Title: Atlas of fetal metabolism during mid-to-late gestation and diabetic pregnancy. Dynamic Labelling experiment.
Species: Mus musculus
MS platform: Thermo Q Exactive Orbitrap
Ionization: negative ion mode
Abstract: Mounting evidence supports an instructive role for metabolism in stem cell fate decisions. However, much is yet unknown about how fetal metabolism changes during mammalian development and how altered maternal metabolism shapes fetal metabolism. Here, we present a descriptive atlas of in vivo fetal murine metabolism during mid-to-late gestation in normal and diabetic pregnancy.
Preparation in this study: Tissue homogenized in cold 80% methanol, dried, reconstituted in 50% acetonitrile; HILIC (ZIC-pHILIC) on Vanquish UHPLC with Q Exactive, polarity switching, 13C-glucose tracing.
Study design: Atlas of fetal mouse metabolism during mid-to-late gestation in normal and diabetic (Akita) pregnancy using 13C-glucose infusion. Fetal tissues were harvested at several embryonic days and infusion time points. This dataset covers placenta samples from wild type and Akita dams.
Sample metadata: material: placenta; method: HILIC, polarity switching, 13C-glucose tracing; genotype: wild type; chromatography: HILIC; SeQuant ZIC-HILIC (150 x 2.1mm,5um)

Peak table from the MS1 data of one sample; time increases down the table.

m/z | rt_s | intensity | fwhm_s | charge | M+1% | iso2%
170.094 | 293 | 1.8e4 | 25 | - | - | -
139.000 | 293 | 1.7e4 | 22 | - | - | -
215.091 | 293 | 1.6e4 | 110 | - | - | -
366.125 | 293 | 1.5e4 | 22 | - | - | -
240.045 | 296 | 9.7e4 | 34 | - | - | -
108.019 | 296 | 8.7e4 | 19 | - | - | -
152.022 | 296 | 7.1e4 | 16 | - | - | -
338.108 | 296 | 5.1e4 | 25 | - | - | -
249.046 | 296 | 4.1e4 | 28 | - | - | -
307.083 | 296 | 3.3e4 | 25 | - | - | -
134.972 | 296 | 2.9e4 | 34 | - | - | -
202.082 | 296 | 2.8e4 | 42 | - | - | -
185.081 | 296 | 2.6e4 | 158 | - | - | -
196.056 | 296 | 2.5e4 | 31 | - | - | -
150.017 | 296 | 2.2e4 | 16 | - | - | -
127.971 | 296 | 1.9e4 | 25 | - | - | -
150.000 | 296 | 1.3e4 | 46 | - | - | -
291.199 | 296 | 1.2e4 | 43 | - | - | -
153.091 | 296 | 9.6e3 | 29 | - | - | -
108.028 | 299 | 7.5e4 | 16 | - | - | -
343.113 | 299 | 3.2e4 | 15 | - | - | -
250.036 | 299 | 1.7e4 | 107 | - | - | -
224.082 | 299 | 1.4e4 | 19 | - | - | -
94.976 | 299 | 1.2e4 | 43 | - | - | -
241.071 | 299 | 9.6e3 | 30 | - | - | -
119.033 | 302 | 9.9e4 | 23 | - | - | -
262.028 | 302 | 6.6e4 | 16 | - | - | -
390.187 | 302 | 3.5e4 | 9 | - | - | -
213.000 | 302 | 1.8e4 | 13 | - | - | -
126.055 | 302 | 1.4e4 | 40 | - | - | -
108.044 | 302 | 1.2e4 | 16 | - | - | -
125.899 | 302 | 1.2e4 | 37 | - | - | -
100.003 | 302 | 9.4e3 | 30 | - | - | -
110.060 | 305 | 1.2e5 | 23 | - | - | -
176.031 | 305 | 5.7e4 | 19 | - | - | -
92.049 | 305 | 3.7e4 | 19 | - | - | -
302.054 | 305 | 3.6e4 | 16 | - | - | -
152.047 | 305 | 3.2e4 | 16 | - | - | -
457.155 | 305 | 2.0e4 | 23 | - | - | -
248.894 | 305 | 1.5e4 | 13 | - | - | -
146.986 | 305 | 1.1e4 | 42 | - | - | -
133.064 | 305 | 1.0e4 | 40 | - | - | -
400.866 | 309 | 7.1e4 | 27 | - | - | -
292.166 | 309 | 6.0e4 | 23 | - | - | -
208.985 | 309 | 5.4e4 | 23 | - | - | -
216.024 | 309 | 5.2e4 | 20 | - | - | -
254.033 | 309 | 5.0e4 | 19 | - | - | -
312.010 | 309 | 4.9e4 | 33 | - | - | -
246.897 | 309 | 4.2e4 | 20 | - | - | -
281.996 | 309 | 3.7e4 | 13 | - | - | -
180.925 | 309 | 3.2e4 | 23 | - | - | -
237.931 | 309 | 3.1e4 | 30 | - | - | -
440.859 | 309 | 2.5e4 | 24 | - | - | -
321.989 | 309 | 2.3e4 | 16 | - | - | -
226.012 | 309 | 1.8e4 | 13 | - | - | -
297.970 | 309 | 1.7e4 | 13 | - | - | -
122.023 | 309 | 1.1e4 | 23 | - | - | -
256.058 | 312 | 1.7e5 | 17 | - | - | -
226.995 | 312 | 1.1e5 | 17 | - | - | -
131.045 | 312 | 8.8e4 | 23 | - | - | -
222.097 | 312 | 6.7e4 | 26 | - | - | -
154.946 | 312 | 5.0e4 | 40 | - | - | -
199.037 | 312 | 4.7e4 | 17 | - | - | -
166.017 | 312 | 4.0e4 | 52 | - | - | -
185.042 | 312 | 3.2e4 | 23 | - | - | -
258.074 | 312 | 2.8e4 | 14 | - | - | -
268.924 | 312 | 2.5e4 | 24 | - | - | -
212.022 | 312 | 2.5e4 | 17 | - | - | -
193.019 | 312 | 2.3e4 | 14 | - | - | -
229.047 | 312 | 2.1e4 | 14 | - | - | -
258.992 | 312 | 2.1e4 | 17 | - | - | -
211.038 | 312 | 2.0e4 | 17 | - | - | -
417.179 | 312 | 1.8e4 | 19 | - | - | -
446.096 | 312 | 1.4e4 | 20 | - | - | -
294.903 | 315 | 9.3e4 | 27 | - | - | -
241.093 | 315 | 3.7e4 | 30 | - | - | -
377.982 | 315 | 3.6e4 | 27 | - | - | -
417.974 | 315 | 2.4e4 | 20 | - | - | -
455.096 | 315 | 2.3e4 | 29 | - | - | -
264.059 | 315 | 2.0e4 | 23 | - | - | -
220.082 | 315 | 2.0e4 | 49 | - | - | -
194.905 | 315 | 1.8e4 | 30 | - | - | -
483.945 | 315 | 1.8e4 | 20 | - | - | -
278.087 | 315 | 1.5e4 | 20 | - | - | -
203.010 | 315 | 1.4e4 | 17 | - | - | -
260.128 | 315 | 1.3e4 | 46 | - | - | -
137.023 | 315 | 1.0e4 | 17 | - | - | -
162.959 | 319 | 1.7e5 | 33 | - | - | -
391.570 | 319 | 1.4e5 | 27 | 2 | 36 | -
265.043 | 319 | 1.3e5 | 17 | - | - | -
334.895 | 319 | 9.3e4 | 27 | - | - | -
172.957 | 319 | 9.1e4 | 36 | - | - | -
270.065 | 319 | 8.9e4 | 21 | - | - | -
206.949 | 319 | 6.9e4 | 33 | - | - | -
171.959 | 319 | 3.9e4 | 33 | - | - | -
183.040 | 319 | 3.9e4 | 21 | - | - | -
277.924 | 319 | 3.9e4 | 27 | - | - | -
132.029 | 319 | 3.3e4 | 24 | - | - | -
312.913 | 319 | 3.3e4 | 24 | - | - | -
202.119 | 319 | 3.1e4 | 21 | - | - | -
127.039 | 319 | 2.8e4 | 33 | - | - | -
341.145 | 319 | 2.5e4 | 17 | - | - | -
305.036 | 319 | 2.3e4 | 13 | - | - | -
166.956 | 319 | 2.0e4 | 43 | - | - | -
124.050 | 319 | 1.5e4 | 46 | - | - | -
246.903 | 319 | 1.2e4 | 17 | - | - | -
185.963 | 319 | 1.0e4 | 33 | - | - | -
244.905 | 322 | 1.7e5 | 27 | - | - | -
310.877 | 322 | 1.4e5 | 27 | - | - | -
784.148 | 322 | 1.4e5 | 24 | 1 | 34 | -
350.869 | 322 | 9.4e4 | 27 | - | - | -
416.840 | 322 | 8.4e4 | 27 | - | - | -
258.181 | 322 | 6.8e4 | 20 | - | - | -
432.814 | 322 | 4.4e4 | 20 | - | - | -
456.833 | 322 | 3.6e4 | 24 | - | - | -
293.898 | 322 | 3.2e4 | 27 | - | - | -
255.088 | 322 | 2.9e4 | 30 | - | - | -
393.955 | 322 | 2.7e4 | 24 | - | - | -
472.806 | 322 | 2.5e4 | 17 | - | - | -
166.046 | 322 | 2.5e4 | 50 | - | - | -
88.003 | 322 | 2.3e4 | 59 | - | - | -
359.869 | 322 | 2.1e4 | 24 | - | - | -
272.018 | 322 | 2.1e4 | 30 | - | - | -
522.804 | 322 | 2.1e4 | 24 | - | - | -
433.948 | 322 | 2.0e4 | 24 | - | - | -
528.052 | 322 | 1.9e4 | 26 | - | - | -
321.010 | 322 | 1.8e4 | 24 | - | - | -
290.028 | 322 | 1.8e4 | 27 | - | - | -
206.910 | 322 | 1.7e4 | 27 | - | - | -
283.068 | 322 | 1.6e4 | 17 | - | - | -
499.919 | 322 | 1.5e4 | 24 | - | - | -
145.982 | 322 | 1.4e4 | 33 | - | - | -
140.034 | 322 | 1.2e4 | 20 | - | - | -
109.028 | 322 | 1.1e4 | 20 | - | - | -
95.024 | 322 | 9.9e3 | 30 | - | - | -
140.977 | 326 | 1.5e5 | 40 | - | - | -
272.943 | 326 | 1.5e5 | 14 | - | - | -
270.945 | 326 | 1.4e5 | 14 | - | - | -
150.041 | 326 | 1.4e5 | 17 | - | - | -
300.008 | 326 | 8.7e4 | 14 | - | - | -
302.006 | 326 | 7.0e4 | 14 | - | - | -
142.916 | 326 | 6.5e4 | 14 | - | - | -
326.850 | 326 | 6.3e4 | 20 | - | - | -
252.934 | 326 | 6.1e4 | 14 | - | - | -
254.932 | 326 | 6.0e4 | 14 | - | - | -
260.879 | 326 | 5.1e4 | 20 | - | - | -
366.843 | 326 | 5.0e4 | 20 | - | - | -
178.933 | 326 | 3.7e4 | 30 | - | - | -
253.905 | 326 | 2.7e4 | 27 | - | - | -
327.984 | 326 | 2.0e4 | 27 | - | - | -
174.112 | 326 | 1.9e4 | 24 | - | - | -
200.941 | 326 | 1.7e4 | 34 | - | - | -
187.933 | 326 | 1.2e4 | 14 | - | - | -
128.070 | 329 | 1.1e5 | 20 | - | - | -
103.002 | 329 | 8.1e4 | 27 | - | - | -
220.886 | 329 | 7.5e4 | 24 | - | - | -
163.023 | 329 | 6.8e4 | 27 | - | - | -
242.040 | 329 | 5.3e4 | 13 | - | - | -
133.013 | 329 | 4.9e4 | 37 | - | - | -
214.107 | 329 | 4.8e4 | 23 | - | - | -
143.045 | 329 | 4.7e4 | 20 | - | - | -
277.085 | 329 | 4.4e4 | 27 | - | - | -
286.188 | 329 | 3.9e4 | 27 | - | - | -
156.951 | 329 | 3.7e4 | 31 | - | - | -
139.032 | 329 | 2.8e4 | 13 | - | - | -
166.047 | 329 | 1.9e4 | 43 | - | - | -
157.097 | 329 | 1.3e4 | 17 | - | - | -
222.020 | 329 | 1.3e4 | 24 | - | - | -
218.021 | 333 | 1.5e5 | 13 | - | - | -
262.871 | 333 | 5.1e4 | 10 | - | - | -
233.077 | 333 | 4.2e4 | 20 | - | - | -
348.086 | 333 | 3.8e4 | 20 | - | - | -
443.123 | 333 | 3.1e4 | 24 | - | - | -
165.076 | 333 | 2.1e4 | 17 | - | - | -
306.075 | 333 | 2.0e4 | 88 | - | - | -
164.056 | 333 | 1.6e4 | 13 | - | - | -
131.070 | 333 | 1.2e4 | 66 | - | - | -
163.039 | 336 | 1.0e5 | 17 | - | - | -
164.037 | 336 | 1.0e5 | 13 | - | - | -
194.067 | 336 | 6.1e4 | 20 | - | - | -
269.054 | 336 | 5.1e4 | 13 | - | - | -
119.049 | 336 | 4.0e4 | 13 | - | - | -
268.104 | 336 | 2.2e4 | 17 | - | - | -
378.103 | 336 | 2.0e4 | 30 | - | - | -
258.074 | 336 | 2.0e4 | 17 | - | - | -
107.043 | 336 | 1.1e4 | 60 | - | - | -
154.016 | 339 | 9.3e4 | 13 | - | - | -
245.113 | 339 | 7.2e4 | 33 | - | - | -
224.012 | 339 | 5.1e4 | 23 | - | - | -
226.038 | 339 | 4.2e4 | 50 | - | - | -
114.018 | 339 | 4.2e4 | 60 | - | - | -
232.093 | 339 | 2.9e4 | 44 | - | - | -
152.994 | 339 | 2.8e4 | 23 | - | - | -
250.834 | 339 | 2.7e4 | 17 | - | - | -
248.837 | 339 | 1.8e4 | 17 | - | - | -
126.904 | 339 | 1.3e4 | 66 | - | - | -
124.014 | 342 | 1.4e5 | 13 | - | - | -
189.002 | 342 | 1.4e5 | 20 | - | - | -
226.976 | 342 | 9.3e4 | 13 | - | - | -
207.050 | 342 | 4.3e4 | 13 | - | - | -
